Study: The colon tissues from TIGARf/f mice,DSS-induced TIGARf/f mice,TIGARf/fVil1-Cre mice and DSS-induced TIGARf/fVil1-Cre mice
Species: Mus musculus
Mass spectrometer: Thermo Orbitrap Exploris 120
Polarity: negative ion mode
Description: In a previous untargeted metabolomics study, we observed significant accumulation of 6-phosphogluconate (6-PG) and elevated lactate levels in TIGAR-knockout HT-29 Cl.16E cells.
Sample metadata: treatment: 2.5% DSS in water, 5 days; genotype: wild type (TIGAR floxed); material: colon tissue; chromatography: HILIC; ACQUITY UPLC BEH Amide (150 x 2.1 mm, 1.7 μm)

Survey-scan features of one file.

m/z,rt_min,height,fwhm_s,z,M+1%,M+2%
227.202,1.19,4.3e7,1,1,15,1
309.205,1.19,7.2e6,2,1,18,2
391.207,1.19,1.2e6,2,1,21,-
225.186,1.20,4.4e6,2,1,16,-
653.301,1.21,2.8e6,2,1,38,8
409.311,1.21,2.7e6,124,-,-,-
213.186,1.21,1.9e6,2,1,16,-
297.244,1.21,1.5e6,5,1,19,-
249.186,1.22,3.1e6,1,1,17,-
223.170,1.22,4.0e6,2,1,15,-
233.013,1.23,4.9e6,2,1,8,5
228.078,1.23,2.6e6,2,1,13,-
199.170,1.24,1.5e7,1,1,13,1
281.173,1.24,3.6e6,1,1,14,-
82.954,1.25,1.3e6,2,-,-,-
347.259,1.26,1.6e6,2,1,25,-
323.223,1.26,8.5e6,2,1,20,3
305.212,1.26,1.2e6,2,1,21,-
121.030,1.27,2.1e6,2,1,8,-
269.212,1.27,2.0e6,2,1,16,-
185.155,1.27,2.5e6,2,1,12,-
277.181,1.27,1.8e7,1,1,18,2
359.183,1.27,2.1e6,1,1,20,-
143.108,1.28,1.6e6,2,1,10,-
245.895,1.28,1.3e6,11,-,-,-
253.217,1.30,1.2e6,2,1,15,-
171.139,1.31,6.0e6,1,1,10,-
243.899,1.31,3.4e6,11,-,-,-
299.259,1.31,1.7e6,4,1,20,-
253.142,1.31,1.6e6,1,1,13,-
219.078,1.31,1.5e6,2,1,13,-
321.244,1.31,1.4e6,3,1,20,-
159.056,1.32,1.4e6,1,1,10,-
319.228,1.33,1.5e7,2,1,22,2
401.231,1.33,2.2e6,2,1,25,-
343.227,1.33,1.4e6,2,1,24,-
295.228,1.33,8.3e6,2,1,19,2
239.127,1.34,4.2e6,2,1,11,-
434.237,1.34,2.0e6,1,1,23,-
157.123,1.35,1.9e7,1,1,10,-
297.244,1.35,2.4e6,3,1,22,-
410.237,1.35,2.0e6,1,1,24,-
209.990,1.35,1.8e6,1,-,-,-
96.279,1.35,1.2e6,1,-,-,-
390.268,1.36,7.0e6,1,1,23,4
388.252,1.36,4.6e6,1,1,22,-
207.012,1.36,3.3e6,1,1,9,-
96.168,1.36,3.0e6,1,-,-,-
195.139,1.36,2.6e6,1,1,11,-
947.505,1.36,2.4e6,2,1,54,-
249.153,1.36,1.8e6,1,1,14,6
865.502,1.36,6.1e7,2,1,55,-
841.502,1.36,2.1e7,2,1,56,-
869.531,1.36,9.1e6,2,1,50,24
96.279,1.36,1.5e6,1,-,-,-
843.516,1.36,1.1e7,2,1,45,-
386.237,1.36,3.7e6,1,1,25,-
271.228,1.36,3.1e6,2,1,17,-
839.486,1.36,1.3e6,2,1,49,-
817.502,1.37,4.3e7,2,1,53,-
819.516,1.37,2.3e7,2,1,46,-
362.236,1.37,4.7e6,1,1,21,-
218.046,1.37,3.9e6,3,1,15,-
202.079,1.37,2.8e6,3,-,-,-
815.486,1.37,2.3e6,2,1,50,-
90.834,1.37,2.1e6,1,-,-,-
899.505,1.37,1.6e6,2,1,47,-
793.502,1.37,1.8e7,2,1,51,-
795.516,1.37,8.7e6,2,1,43,20
188.039,1.37,3.5e6,1,-,-,-
791.485,1.37,3.0e6,2,1,46,-
255.124,1.37,1.6e6,1,-,-,-
769.502,1.38,2.1e7,2,1,48,-
137.024,1.38,1.3e7,1,1,8,-
771.517,1.38,1.1e7,2,1,41,17
279.197,1.38,7.6e6,1,1,19,-
143.108,1.38,2.7e6,1,-,-,-
767.486,1.38,2.3e6,2,1,47,-
212.020,1.38,1.9e6,2,1,9,-
93.035,1.38,1.5e6,1,-,-,-
433.345,1.38,4.2e7,1,1,27,4
627.499,1.38,6.4e6,1,1,43,11
269.212,1.38,3.2e6,1,1,16,-
206.086,1.38,1.7e6,1,-,-,-
515.348,1.39,1.6e6,1,1,38,-
269.131,1.39,1.1e7,1,1,16,-
309.171,1.39,1.5e6,2,1,18,-
445.186,1.39,1.4e6,2,1,32,-
551.372,1.39,1.3e6,1,-,-,-
171.012,1.40,4.6e6,2,1,8,4
177.040,1.40,3.0e6,1,1,8,-
299.259,1.40,1.1e6,2,-,-,-
736.519,1.40,7.9e6,1,1,46,13
216.078,1.40,5.8e6,1,1,12,-
762.535,1.40,1.7e6,1,1,48,-
375.178,1.42,3.7e6,3,1,23,3
141.017,1.43,7.0e6,9,1,5,1
293.176,1.44,2.5e7,4,1,18,2
236.105,1.44,5.7e6,4,1,14,-
221.155,1.44,3.3e6,4,1,15,-
378.153,1.44,2.3e6,3,1,19,-
217.062,1.44,2.0e6,2,1,11,-
241.073,1.47,1.1e7,3,1,13,1
323.076,1.47,1.2e6,3,1,16,-
243.899,1.52,2.5e7,4,-,-,-
245.895,1.52,1.0e7,4,-,-,-
146.966,1.52,8.7e6,5,-,-,-
244.897,1.52,8.2e6,3,1,6,5
209.949,1.52,6.8e6,5,1,12,14
198.904,1.52,6.0e6,3,-,-,-
225.927,1.52,3.2e6,3,-,-,-
247.892,1.52,1.4e6,4,1,3,33
231.944,1.52,1.7e6,4,-,-,-
401.898,1.52,1.2e6,4,-,-,-
349.104,1.66,2.2e6,4,1,18,3
307.094,1.66,1.2e6,4,1,16,-
293.176,1.67,8.7e6,2,1,19,2
236.105,1.67,2.0e6,2,1,15,-
375.178,1.67,1.5e6,2,1,23,-
221.155,1.67,1.3e6,3,1,16,-
249.088,1.69,9.0e6,5,1,13,1
291.099,1.69,7.7e6,5,1,15,2
241.073,1.69,1.4e6,2,1,13,-
85.004,1.78,1.9e6,26,-,-,-
231.078,1.88,9.4e6,5,1,13,-
209.155,1.88,1.2e6,3,1,15,-
177.092,1.90,1.2e6,3,1,13,-
230.093,1.91,4.7e6,13,1,15,-
593.130,1.91,1.4e6,8,1,34,10
129.019,1.97,4.1e6,4,-,-,-
79.957,2.08,1.3e6,1,-,-,-
158.061,2.10,1.8e6,15,-,-,-
147.030,2.11,8.9e6,1,1,6,-
79.957,2.11,1.7e6,2,-,-,-
129.019,2.12,2.1e6,4,-,-,-
111.020,2.16,6.1e6,1,-,-,-
204.954,2.16,1.9e6,10,-,-,-
85.004,2.16,1.3e6,1,-,-,-
119.976,2.18,7.9e7,9,1,2,5
79.957,2.19,3.2e6,6,-,-,-
245.029,2.21,1.6e6,3,-,-,-
111.020,2.21,3.6e7,5,1,5,1
269.009,2.21,1.6e6,4,1,10,-
243.899,2.22,1.8e7,23,-,-,-
245.895,2.22,7.0e6,22,-,-,-
244.897,2.22,1.8e6,34,1,19,17
198.904,2.22,1.2e6,31,-,-,-
134.047,2.28,1.4e6,5,1,7,-
296.082,2.28,1.3e6,4,1,11,4
218.958,2.31,2.0e6,103,-,-,-
111.020,2.31,1.3e6,2,-,-,-
72.993,2.33,3.9e6,3,-,-,-
72.993,2.37,4.3e6,5,1,3,-
241.083,2.38,2.8e6,5,1,11,3
242.176,2.38,2.4e6,7,1,16,-
351.217,2.40,3.4e6,9,1,23,2
333.207,2.40,1.2e6,9,1,22,-
85.004,2.41,1.5e6,21,-,-,-
235.974,2.42,4.5e6,102,-,-,-
194.013,2.53,3.4e7,7,1,5,4
72.993,2.53,3.5e6,10,-,-,-
170.833,2.53,1.6e6,24,-,-,-
183.066,2.53,2.0e7,4,1,10,1
139.076,2.54,1.2e6,4,1,9,-
299.006,2.55,1.4e6,64,-,-,-
864.576,2.62,2.9e6,10,1,53,-
866.590,2.62,1.8e6,17,1,47,-
868.605,2.62,1.3e6,19,-,-,-
78.919,2.65,1.2e6,1,-,-,-
240.970,2.67,2.0e6,71,-,-,-
80.917,2.68,3.8e6,2,-,-,-
78.919,2.68,3.6e6,3,-,-,-
841.579,2.69,3.0e6,16,-,-,-
116.929,2.70,1.7e6,7,-,-,-
840.576,2.70,5.7e6,16,-,-,-
227.067,2.72,1.6e6,4,1,11,-
135.045,2.72,1.5e6,7,1,10,-
287.994,2.72,1.2e6,88,-,-,-
113.024,2.73,1.3e6,2,-,-,-
842.589,2.74,2.6e6,15,-,-,-
234.976,2.78,4.3e6,109,-,-,-
116.929,2.78,1.6e6,5,-,-,-
87.009,2.78,1.5e6,1,-,-,-
244.073,2.79,1.2e6,4,1,15,-
87.009,2.80,1.8e6,1,-,-,-
816.576,2.83,4.0e6,12,1,47,26
87.009,2.87,2.2e6,5,-,-,-
213.052,2.87,2.0e6,3,1,9,-
116.929,2.87,1.5e6,3,-,-,-
71.014,2.89,1.7e6,9,-,-,-
85.029,2.90,2.9e6,17,-,-,-
87.009,2.90,2.1e6,2,-,-,-
113.024,2.91,2.9e6,14,-,-,-
89.024,2.91,2.2e6,16,-,-,-
401.087,2.92,1.9e6,3,1,22,-
87.009,2.92,1.9e6,2,-,-,-
71.014,2.92,1.6e6,2,-,-,-
217.003,2.93,1.7e7,96,1,7,-
223.954,2.93,1.7e6,71,-,-,-
116.929,2.93,1.4e6,3,-,-,-
494.335,2.93,1.1e6,8,1,29,-
87.009,2.95,1.9e6,3,1,6,-
71.014,2.95,1.3e6,6,-,-,-
116.929,2.96,1.5e6,2,-,-,-
113.024,2.97,2.2e6,5,-,-,-
866.590,2.97,1.6e6,4,1,47,-
868.606,2.98,1.4e6,5,1,51,-
864.576,2.99,3.0e6,3,1,52,-
236.971,3.00,1.6e6,107,-,-,-
116.929,3.00,1.5e6,4,-,-,-
514.324,3.01,3.5e7,8,1,28,5
187.037,3.01,9.5e6,5,1,8,-
487.305,3.01,8.6e6,9,1,27,32
511.350,3.01,7.3e6,9,1,29,5
840.576,3.01,6.4e6,3,1,49,-
843.549,3.01,1.4e6,4,1,60,-
401.087,3.04,1.3e6,3,1,27,-
201.025,3.04,2.8e6,113,-,-,-
391.285,3.04,2.5e6,8,-,-,-
286.239,3.04,1.8e6,10,1,17,-
842.590,3.06,2.6e6,4,1,43,-
85.004,3.07,1.7e6,24,-,-,-
129.056,3.08,1.7e6,12,-,-,-
116.929,3.10,1.4e6,4,-,-,-
816.576,3.11,4.4e6,3,1,48,27
121.030,3.19,1.2e6,5,-,-,-
216.880,3.23,1.4e6,35,-,-,-
219.978,3.25,1.9e6,52,-,-,-
146.966,3.26,3.5e6,51,-,-,-
225.927,3.26,1.5e6,28,1,3,-
85.004,3.28,1.4e6,21,-,-,-
197.852,3.29,2.0e6,28,1,8,54
245.021,3.29,1.4e6,3,-,-,-
163.018,3.30,3.0e7,3,1,5,5
136.007,3.30,1.7e7,3,1,3,4
247.996,3.30,5.8e6,3,1,4,5
349.025,3.30,5.3e6,2,1,8,8
321.008,3.30,1.6e6,3,1,8,5
195.855,3.30,1.4e6,28,-,-,-
291.889,3.30,1.2e6,2,-,-,-
209.949,3.32,5.1e6,28,1,12,-
122.976,3.40,1.6e6,8,-,-,-
122.976,3.43,1.7e6,2,-,-,-
134.047,3.49,4.0e6,3,1,6,-
170.833,3.55,6.5e6,27,-,-,-
168.836,3.55,4.2e6,27,-,-,-
172.830,3.56,4.0e6,26,1,8,44
367.099,3.61,4.9e6,3,1,13,3
340.080,3.61,1.4e6,3,1,16,31
255.233,3.63,2.3e6,4,-,-,-
243.899,3.64,6.8e6,5,-,-,-
528.273,3.65,1.6e6,3,1,30,-
245.895,3.66,2.7e6,5,-,-,-
209.949,3.67,3.2e6,6,1,13,15
170.833,3.68,7.2e6,7,1,4,65
197.852,3.68,1.4e6,6,1,8,57
174.829,3.68,2.0e6,6,-,-,-
168.836,3.69,4.7e6,7,-,-,-
243.062,3.71,1.3e7,2,1,11,1
200.056,3.71,1.4e6,2,1,8,-
279.039,3.72,6.6e6,2,1,9,32
122.976,3.72,5.6e6,7,1,2,4
306.058,3.72,2.8e6,2,1,10,3
134.047,3.73,2.7e6,1,1,6,-
266.089,3.73,2.6e6,3,1,11,2
302.066,3.73,1.7e6,2,1,11,32
326.111,3.73,1.2e6,3,1,13,-
82.278,3.75,1.3e6,1,-,-,-
737.518,3.77,1.5e7,3,1,43,11
740.492,3.78,4.2e7,3,1,42,10
713.474,3.78,3.3e7,3,1,41,37
82.278,3.78,2.1e6,2,-,-,-
79.275,3.78,1.7e6,3,-,-,-
801.480,3.78,1.5e6,3,1,45,15
720.503,3.78,1.4e6,3,1,44,11
582.378,3.78,3.7e6,3,1,31,7
135.031,3.80,6.4e6,1,1,5,-
87.009,3.82,1.6e6,3,-,-,-
554.346,3.84,6.8e6,3,1,29,6
582.378,3.86,3.1e7,2,1,31,7
602.346,3.86,2.6e6,2,1,33,15
565.362,3.86,2.5e6,2,1,32,7
87.009,3.87,1.6e6,2,1,5,-
580.362,3.87,4.5e6,3,1,31,-
243.899,3.88,2.1e6,1,-,-,-
87.009,3.89,2.1e6,2,-,-,-
578.346,3.90,1.1e7,2,1,31,-
122.976,3.91,3.8e6,8,-,-,-
87.009,3.91,1.9e6,2,-,-,-
554.346,3.91,6.1e7,2,1,29,6
537.331,3.91,4.1e6,2,1,28,6
480.309,3.91,3.0e6,2,1,26,4
557.321,3.91,1.8e6,2,1,26,5
636.349,3.91,1.5e6,3,1,32,8
530.302,3.91,1.4e6,3,1,28,37
462.299,3.91,1.1e6,2,1,27,-
85.004,3.92,1.3e6,3,1,4,-
243.899,3.94,3.2e6,12,-,-,-
245.895,3.94,1.3e6,12,-,-,-
436.283,3.95,2.2e6,2,1,24,4
209.949,3.95,1.4e6,13,1,14,14
524.278,4.00,1.7e6,2,1,28,-
500.278,4.02,3.0e6,2,1,27,-
480.309,4.02,3.4e6,2,1,24,4
85.004,4.03,1.3e6,9,-,-,-
478.294,4.04,1.5e6,2,1,28,-
452.278,4.07,2.6e6,2,1,23,4
197.852,4.11,1.5e6,35,-,-,-
157.037,4.21,1.3e6,2,1,4,2
85.004,4.23,1.3e6,6,-,-,-
161.009,4.28,1.8e6,2,1,6,-
85.004,4.28,1.4e6,9,-,-,-
188.083,4.47,1.3e6,2,1,11,-
85.004,4.49,1.3e6,3,-,-,-
190.859,4.51,1.3e6,2,-,-,-
243.899,4.51,5.8e6,1,-,-,-
255.822,4.51,2.5e6,2,-,-,-
257.819,4.51,2.5e6,2,-,-,-
245.895,4.51,2.1e6,1,-,-,-
219.845,4.51,1.7e6,2,-,-,-
216.880,4.52,2.1e6,1,-,-,-
218.876,4.52,1.3e6,1,-,-,-
209.949,4.52,4.3e7,1,1,13,14
170.833,4.52,1.8e7,36,1,4,64
168.836,4.52,1.2e7,36,-,-,-
134.895,4.52,9.4e6,3,-,-,-
197.808,4.52,5.1e6,3,1,10,-
174.829,4.52,4.8e6,36,-,-,-
195.811,4.52,4.1e6,3,1,3,-
136.892,4.52,2.9e6,1,-,-,-
189.861,4.52,2.9e6,1,-,-,-
191.858,4.52,2.0e6,1,-,-,-
153.869,4.52,1.3e6,3,-,-,-
176.826,4.52,1.2e6,36,-,-,-
182.930,4.53,1.3e7,2,1,12,42
152.002,4.53,2.8e7,2,1,3,5
163.840,4.53,1.0e7,3,-,-,-
165.837,4.53,9.3e6,3,-,-,-
164.839,4.53,9.1e6,3,-,-,-
162.843,4.53,8.7e6,3,-,-,-
166.835,4.53,4.5e6,3,-,-,-
92.928,4.53,2.4e6,1,-,-,-
94.925,4.54,1.7e6,3,-,-,-
155.911,4.54,3.9e6,3,-,-,-
157.908,4.54,3.0e6,3,-,-,-
146.867,4.54,1.6e6,3,-,-,-
144.870,4.54,1.3e6,5,-,-,-
198.954,4.57,1.5e6,4,-,-,-
132.868,4.59,2.0e6,4,-,-,-
134.865,4.59,1.6e6,3,-,-,-
267.073,4.60,4.5e7,2,1,11,1
303.050,4.60,2.2e6,2,1,11,34
162.839,4.60,2.0e6,6,-,-,-
155.911,4.61,4.1e6,1,-,-,-
157.908,4.61,3.6e6,1,-,-,-
167.834,4.61,3.5e6,2,-,-,-
160.842,4.61,2.8e6,6,-,-,-
92.928,4.61,2.5e6,1,-,-,-
112.923,4.61,2.4e6,3,-,-,-
156.912,4.61,2.2e6,4,1,4,59
168.832,4.61,1.5e6,2,-,-,-
146.867,4.61,1.3e6,3,-,-,-
182.930,4.61,1.6e7,1,1,14,48
209.949,4.62,8.0e7,1,1,12,15
170.833,4.62,1.7e7,5,1,3,64
168.836,4.62,1.0e7,5,-,-,-
134.895,4.62,8.8e6,2,-,-,-
197.808,4.62,7.0e6,2,1,8,57
195.811,4.62,4.9e6,2,1,2,-
174.829,4.62,4.7e6,5,-,-,-
136.892,4.62,2.9e6,1,-,-,-
189.861,4.62,2.0e6,1,-,-,-
191.858,4.62,1.7e6,1,-,-,-
176.826,4.62,1.4e6,5,-,-,-
202.079,4.62,1.2e6,3,1,16,-
155.866,4.62,1.1e6,3,-,-,-
85.004,4.62,1.7e6,2,1,3,-
153.869,4.62,1.6e6,2,-,-,-
169.834,4.62,1.2e6,5,-,-,-
112.986,4.62,1.2e6,4,-,-,-
255.822,4.63,2.6e6,3,-,-,-
216.880,4.63,2.0e6,2,-,-,-
218.876,4.63,1.2e6,1,-,-,-
221.842,4.63,1.2e6,3,-,-,-
243.899,4.63,4.2e6,2,-,-,-
257.819,4.63,2.8e6,3,-,-,-
219.845,4.63,1.8e6,3,-,-,-
245.895,4.63,1.7e6,2,-,-,-
261.892,4.63,1.2e6,3,-,-,-
195.855,4.66,1.3e6,4,-,-,-
197.852,4.66,1.7e6,4,1,8,56
112.986,4.70,1.2e6,2,-,-,-
300.039,4.71,2.1e6,2,1,9,4
85.004,4.71,1.8e6,5,-,-,-
197.852,4.77,1.3e6,12,1,7,-
170.833,4.77,1.1e7,12,-,-,-
172.831,4.79,8.0e6,12,-,-,-
168.836,4.79,7.3e6,12,-,-,-
174.829,4.79,3.2e6,12,-,-,-
85.004,4.81,1.5e6,16,-,-,-
